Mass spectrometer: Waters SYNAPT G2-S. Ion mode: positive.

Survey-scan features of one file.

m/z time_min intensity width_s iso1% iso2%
129.015 0.56 1.3e4 37 - -
144.992 0.56 4.3e3 17 - -
274.950 0.56 2.4e3 32 - -
130.087 0.62 4.2e3 20 - -
138.056 0.71 7.0e5 20 - -
114.067 0.71 2.7e5 20 - -
144.102 0.71 4.7e4 13 8 -
125.071 0.71 2.9e3 25 - -
217.155 0.77 1.1e5 24 - -
156.077 0.77 6.4e3 17 - -
185.042 0.77 5.4e3 24 - -
152.071 0.77 3.5e3 12 - -
124.087 0.77 3.2e3 17 - -
110.072 0.77 3.0e3 24 - -
153.066 0.85 9.5e3 17 - -
152.032 0.85 9.3e3 13 - -
267.059 0.85 7.8e3 13 - -
130.050 0.85 6.1e3 20 - -
150.077 0.85 2.6e3 17 - -
215.016 0.90 8.1e4 17 6 -
236.998 0.90 1.6e4 17 7 -
325.052 0.90 9.3e3 15 14 -
142.087 0.90 9.3e3 17 - -
393.982 0.90 7.1e3 12 - -
137.046 0.90 6.1e3 12 - -
252.972 0.90 4.0e3 17 - -
124.076 0.90 3.9e3 28 - -
132.988 0.90 3.2e3 12 - -
384.187 0.90 3.0e3 15 22 -
149.022 0.90 2.8e3 15 - -
185.103 0.90 2.8e3 20 - -
166.073 0.98 3.5e4 15 - -
201.956 0.98 8.8e3 20 9 -
367.063 0.98 5.6e3 20 - -
153.041 0.98 3.1e3 15 - -
149.046 0.98 2.8e3 15 - -
160.108 1.04 2.0e4 12 - -
247.129 1.04 1.0e4 16 - -
220.119 1.04 9.1e3 20 - -
262.128 1.04 7.5e3 20 - -
136.076 1.04 6.9e3 16 - -
118.087 1.04 6.1e3 44 - -
184.058 1.04 5.6e3 16 - -
199.108 1.04 5.5e3 20 - -
235.119 1.04 5.3e3 16 - -
182.081 1.04 5.0e3 25 - -
248.149 1.04 4.3e3 20 - -
180.102 1.04 3.8e3 20 - -
116.107 1.04 3.4e3 20 - -
215.139 1.04 3.4e3 20 - -
202.118 1.04 3.3e3 12 - -
165.055 1.04 3.3e3 16 - -
222.074 1.04 3.3e3 16 - -
123.045 1.04 3.2e3 16 - -
240.084 1.04 2.8e3 16 - -
172.097 1.04 2.4e3 25 - -
344.058 1.10 1.2e4 15 - -
122.097 1.10 9.4e3 12 - -
300.107 1.10 8.0e3 15 - -
284.019 1.10 5.9e3 23 - -
262.038 1.10 4.8e3 12 - -
379.085 1.10 4.7e3 28 13 -
216.033 1.10 4.3e3 15 - -
252.073 1.10 3.7e3 36 - -
306.002 1.10 3.5e3 15 - -
357.103 1.10 3.5e3 25 26 -
194.080 1.10 3.3e3 15 - -
181.098 1.10 3.3e3 25 - -
218.048 1.10 2.9e3 15 - -
204.063 1.10 2.8e3 15 - -
241.155 1.18 2.1e4 36 13 -
268.970 1.18 5.0e3 16 - -
143.034 1.18 3.2e3 20 - -
231.084 1.18 3.1e3 32 - -
198.074 1.18 2.5e3 23 - -
222.038 1.18 2.5e3 16 - -
129.055 1.24 7.1e3 12 - -
245.161 1.24 5.6e3 16 - -
341.047 1.24 4.7e3 20 - -
169.134 1.24 4.4e3 12 - -
156.139 1.24 4.3e3 16 - -
164.107 1.24 3.4e3 16 - -
171.089 1.24 3.3e3 16 - -
174.124 1.31 9.0e4 21 8 -
256.118 1.31 9.9e3 21 - -
125.024 1.31 6.7e3 16 - -
326.086 1.31 4.0e3 13 - -
180.981 1.31 2.5e3 28 - -
153.066 1.37 1.1e5 16 7 -
343.063 1.37 3.1e4 16 14 -
276.144 1.37 3.0e4 16 - -
120.081 1.37 2.9e4 16 10 -
136.040 1.37 1.8e4 16 - -
365.045 1.37 4.8e3 16 - -
175.048 1.37 4.6e3 13 - -
167.032 1.37 3.6e3 25 - -
103.055 1.37 3.5e3 20 - -
154.050 1.45 4.4e4 15 - -
173.079 1.45 1.8e4 20 7 -
218.139 1.45 1.4e4 15 - -
311.073 1.45 7.7e3 15 15 -
239.100 1.45 6.0e3 12 - -
145.050 1.45 4.0e3 15 - -
139.003 1.45 3.5e3 16 - -
187.058 1.45 3.1e3 20 - -
203.081 1.51 1.4e4 20 11 -
166.050 1.51 1.3e4 16 - -
182.067 1.51 1.1e4 16 - -
260.149 1.51 1.0e4 16 - -
184.060 1.51 9.0e3 12 - -
257.113 1.51 8.7e3 16 - -
221.092 1.51 8.0e3 16 - -
175.087 1.51 7.6e3 16 - -
168.063 1.51 5.4e3 15 - -
130.066 1.51 4.3e3 16 - -
148.040 1.51 3.9e3 16 - -
157.076 1.51 3.8e3 20 - -
158.060 1.51 3.1e3 16 - -
140.071 1.57 2.9e3 49 - -
262.164 1.65 3.4e4 17 - -
150.092 1.65 1.6e4 17 - -
155.055 1.65 1.0e4 28 - -
139.050 1.65 3.5e3 12 - -
339.068 1.65 2.7e3 36 - -
167.057 1.70 1.2e5 17 - -
367.149 1.70 2.1e4 21 - -
303.095 1.70 1.8e4 17 - -
288.143 1.70 1.3e4 17 - -
249.084 1.70 1.1e4 17 - -
227.102 1.70 9.9e3 29 - -
223.106 1.70 8.9e3 17 - -
231.084 1.70 8.5e3 12 - -
180.102 1.70 3.4e3 41 - -
178.123 1.70 3.4e3 37 - -
160.097 1.70 3.0e3 17 - -
242.100 1.78 2.5e5 13 - -
120.081 1.78 1.3e5 17 - -
220.118 1.78 1.2e5 13 - -
302.159 1.78 9.1e4 17 13 -
256.118 1.78 3.1e4 17 - -
184.097 1.78 2.9e4 13 - -
166.086 1.78 2.0e4 17 - -
417.099 1.78 1.3e4 17 - -
124.040 1.78 1.2e4 13 - -
340.101 1.78 1.1e4 20 - -
127.039 1.78 1.0e4 17 - -
181.097 1.78 1.0e4 29 - -
110.035 1.78 9.4e3 12 - -
118.087 1.78 8.7e3 17 - -
163.087 1.78 8.5e3 17 - -
291.094 1.78 7.2e3 12 - -
138.092 1.78 6.3e3 17 - -
152.033 1.78 5.8e3 20 - -
224.091 1.78 5.5e3 29 - -
124.076 1.78 5.4e3 17 - -
107.050 1.78 4.5e3 17 - -
217.104 1.78 3.6e3 20 - -
224.128 1.78 3.4e3 41 - -
264.085 1.78 2.7e3 17 - -
180.088 1.84 2.8e5 13 8 -
290.160 1.84 1.1e5 17 13 -
327.068 1.84 3.8e4 17 - -
182.079 1.84 2.0e4 24 - -
221.092 1.84 1.2e4 17 - -
274.164 1.84 1.0e4 20 - -
171.064 1.84 1.0e4 17 - -
170.080 1.84 9.0e3 13 - -
367.063 1.84 8.6e3 17 - -
164.107 1.84 8.0e3 17 - -
311.073 1.84 7.5e3 17 - -
129.055 1.84 7.4e3 20 - -
279.134 1.84 6.9e3 20 - -
208.097 1.84 6.8e3 25 - -
176.071 1.84 6.1e3 34 - -
254.102 1.84 5.1e3 17 - -
213.073 1.84 5.0e3 25 - -
196.096 1.84 4.7e3 25 - -
183.077 1.84 4.7e3 25 - -
192.102 1.84 4.5e3 29 - -
353.085 1.84 4.3e3 29 - -
209.092 1.84 3.7e3 34 - -
234.075 1.84 3.5e3 29 - -
194.118 1.84 3.3e3 24 - -
169.097 1.84 3.2e3 29 - -
238.070 1.84 2.8e3 25 - -
206.081 1.84 2.7e3 46 - -
207.111 1.92 2.0e5 16 - -
126.092 1.92 5.9e4 29 - -
121.029 1.92 4.9e4 16 - -
247.129 1.92 2.7e4 16 21 8
314.159 1.92 2.3e4 16 - -
307.126 1.92 1.9e4 12 - -
209.127 1.92 1.7e4 16 - -
201.124 1.92 1.6e4 16 - -
265.118 1.92 1.6e4 12 - -
148.113 1.92 1.5e4 12 - -
255.134 1.92 1.4e4 16 - -
172.097 1.92 1.2e4 24 - -
213.123 1.92 1.0e4 12 - -
174.091 1.92 9.8e3 16 - -
130.050 1.92 9.3e3 21 - -
238.107 1.92 8.0e3 21 - -
134.060 1.92 5.9e3 21 - -
132.045 1.92 5.8e3 34 - -
129.067 1.92 5.7e3 25 - -
326.132 1.92 5.6e3 24 - -
154.087 1.92 5.6e3 24 - -
116.071 1.92 5.2e3 42 - -
229.118 1.92 5.1e3 17 - -
222.074 1.92 5.0e3 20 - -
369.080 1.92 4.8e3 21 - -
250.108 1.92 4.8e3 24 - -
139.040 1.92 4.8e3 25 - -
269.111 1.92 4.6e3 20 - -
155.070 1.92 4.0e3 12 - -
156.077 1.92 3.9e3 29 - -
268.117 1.92 3.8e3 16 - -
229.069 1.92 3.6e3 24 - -
178.087 1.92 3.6e3 29 - -
222.113 1.92 3.1e3 29 - -
111.044 1.92 3.0e3 24 - -
299.110 1.92 2.5e3 29 - -
292.118 1.92 2.5e3 34 - -
453.099 1.92 2.5e3 24 - -
227.090 1.92 2.4e3 29 - -
181.072 1.98 4.5e5 17 - -
188.071 1.98 3.1e5 17 - -
316.175 1.98 1.4e5 12 - -
146.061 1.98 1.3e5 17 - -
302.196 1.98 5.1e4 17 14 -
118.066 1.98 3.6e4 17 - -
344.206 1.98 3.1e4 17 - -
205.097 1.98 3.0e4 17 - -
235.108 1.98 1.4e4 12 - -
190.086 1.98 1.2e4 17 - -
153.055 1.98 1.2e4 21 - -
137.060 1.98 1.2e4 21 - -
197.092 1.98 9.3e3 21 - -
277.116 1.98 8.7e3 25 - -
245.099 1.98 8.5e3 17 - -
255.084 1.98 8.5e3 21 - -
212.090 1.98 8.2e3 17 - -
223.058 1.98 7.3e3 21 - -
253.116 1.98 7.3e3 21 - -
243.083 1.98 6.1e3 25 - -
423.089 1.98 6.1e3 24 - -
567.129 1.98 6.1e3 17 - -
383.094 1.98 5.7e3 29 - -
125.060 1.98 5.2e3 24 - -
160.076 1.98 5.1e3 37 - -
267.134 1.98 4.8e3 29 - -
367.099 1.98 4.7e3 12 - -
195.113 1.98 4.6e3 32 - -
399.125 1.98 4.3e3 29 - -
266.102 1.98 4.2e3 16 - -
163.039 1.98 4.1e3 29 - -
269.150 1.98 4.1e3 42 - -
198.112 1.98 4.0e3 25 - -
167.070 1.98 4.0e3 21 - -
179.082 1.98 3.9e3 12 - -
211.108 1.98 3.7e3 29 - -
257.100 1.98 3.6e3 29 - -
258.077 1.98 3.5e3 24 - -
136.040 1.98 3.3e3 20 - -
168.047 1.98 3.2e3 24 - -
218.081 1.98 3.2e3 29 - -
183.113 1.98 3.1e3 16 - -
286.072 1.98 2.8e3 46 - -
150.055 1.98 2.8e3 29 - -
439.120 1.98 2.7e3 54 - -
232.096 1.98 2.7e3 46 - -
234.112 1.98 2.7e3 24 - -
216.101 1.98 2.7e3 21 - -
295.078 1.98 2.6e3 16 - -
236.128 1.98 2.4e3 29 - -
280.116 1.98 2.4e3 25 - -
211.058 2.05 1.4e5 12 - -
162.055 2.05 5.5e4 16 - -
395.094 2.05 4.7e4 16 18 -
338.087 2.05 4.3e4 25 20 -
319.136 2.05 2.5e4 21 - -
185.081 2.05 1.5e4 16 - -
288.180 2.05 1.3e4 29 - -
409.110 2.05 7.3e3 21 - -
261.123 2.05 6.5e3 34 - -
325.126 2.05 6.0e3 24 - -
295.165 2.05 6.0e3 16 - -
425.142 2.05 5.8e3 24 36 -
252.085 2.05 5.7e3 32 - -
194.081 2.05 5.6e3 21 - -
210.112 2.05 5.5e3 24 - -
258.112 2.05 4.7e3 21 - -
240.086 2.05 4.7e3 17 - -
180.065 2.05 4.6e3 25 - -
236.091 2.05 4.1e3 29 - -
326.160 2.05 3.8e3 37 - -
437.105 2.05 3.7e3 25 - -
278.102 2.05 3.4e3 16 - -
371.094 2.05 3.2e3 32 - -
427.121 2.05 3.0e3 29 - -
423.126 2.05 2.8e3 46 - -
253.068 2.05 2.7e3 32 - -
382.112 2.05 2.6e3 34 - -
252.123 2.05 2.6e3 33 - -
393.078 2.13 3.9e4 17 - -
360.201 2.13 2.3e4 17 - -
239.089 2.13 1.1e4 21 - -
241.105 2.13 1.0e4 25 - -
352.102 2.13 8.1e3 21 - -
193.049 2.13 7.6e3 21 - -
195.065 2.13 7.3e3 25 - -
167.082 2.13 7.1e3 21 - -
365.084 2.13 6.9e3 22 - -
327.141 2.13 5.3e3 13 - -
165.055 2.13 4.8e3 21 - -
219.064 2.13 4.6e3 34 - -
197.080 2.13 4.4e3 21 - -
285.131 2.13 4.1e3 13 - -
403.156 2.13 3.6e3 13 - -
181.086 2.13 3.3e3 24 - -
122.027 2.13 3.3e3 24 - -
407.094 2.13 3.1e3 34 - -
378.082 2.13 2.8e3 29 - -
191.107 2.13 2.6e3 22 - -
235.058 2.13 2.5e3 29 - -
340.175 2.19 5.7e4 12 - -
197.129 2.19 3.0e4 13 - -
192.066 2.19 1.2e4 22 - -
179.070 2.19 9.0e3 21 - -
381.079 2.19 6.4e3 25 21 -
379.099 2.19 4.4e3 29 - -
276.085 2.19 3.7e3 41 - -
265.117 2.27 4.7e5 13 - -
243.134 2.27 1.1e5 22 - -
220.060 2.27 1.5e4 22 - -
401.143 2.27 1.4e4 17 - -
266.138 2.27 1.1e4 29 - -
225.072 2.27 7.9e3 20 - -
263.102 2.27 7.4e3 32 - -
245.092 2.27 6.0e3 17 - -
174.055 2.27 4.0e3 29 - -
421.109 2.27 4.0e3 42 - -
276.124 2.27 4.0e3 25 - -
441.138 2.27 2.9e3 37 - -
130.051 2.33 5.9e5 13 - -
118.066 2.33 3.1e5 17 - -
177.055 2.33 9.9e4 25 10 -
248.092 2.33 9.9e4 13 - -
136.076 2.33 8.0e4 13 - -
129.066 2.33 7.2e4 13 - -
247.108 2.33 5.9e4 13 - -
145.029 2.33 5.2e4 17 - -
147.077 2.33 4.2e4 13 - -
123.045 2.33 1.8e4 20 - -
219.113 2.33 1.7e4 20 - -
340.103 2.33 1.7e4 25 - -
152.071 2.33 1.4e4 20 - -
220.097 2.33 1.4e4 13 - -
117.034 2.33 1.3e4 20 - -
164.071 2.33 1.3e4 17 - -
186.055 2.33 1.1e4 13 - -
267.121 2.33 9.3e3 24 21 -
149.059 2.33 9.0e3 33 - -
158.061 2.33 4.3e3 17 - -
391.099 2.41 5.0e4 25 18 -
292.157 2.41 5.0e4 24 - -
326.195 2.41 1.6e4 16 - -
147.044 2.41 1.5e4 20 - -
359.130 2.41 6.3e3 24 - -
308.149 2.41 5.5e3 16 - -
342.190 2.41 5.2e3 32 - -
226.108 2.41 5.2e3 34 - -
204.102 2.41 5.1e3 17 - -
395.130 2.41 4.9e3 16 - -
156.102 2.41 4.9e3 20 - -
278.140 2.41 4.6e3 17 - -
246.074 2.41 4.3e3 16 - -
549.120 2.41 3.9e3 29 - -
311.146 2.41 3.7e3 34 - -
251.089 2.41 3.3e3 54 - -
322.130 2.41 3.1e3 20 - -
249.074 2.41 2.8e3 37 - -
302.196 2.47 8.1e4 12 15 -
283.115 2.47 3.2e4 20 - -
146.060 2.47 1.1e4 17 - -
229.105 2.47 1.0e4 29 - -
204.063 2.47 8.3e3 34 - -
350.086 2.47 6.8e3 20 - -
207.064 2.47 4.9e3 41 - -
425.177 2.47 4.4e3 20 - -
381.116 2.53 1.6e4 15 - -
239.089 2.53 9.7e3 20 - -
269.135 2.53 9.2e3 15 - -
205.086 2.53 4.0e3 37 - -
260.092 2.53 3.6e3 49 - -
309.131 2.53 3.1e3 41 - -
463.120 2.53 2.8e3 37 - -
225.110 2.61 2.1e5 17 - -
328.211 2.61 2.0e4 25 - -
135.044 2.61 1.9e4 17 - -
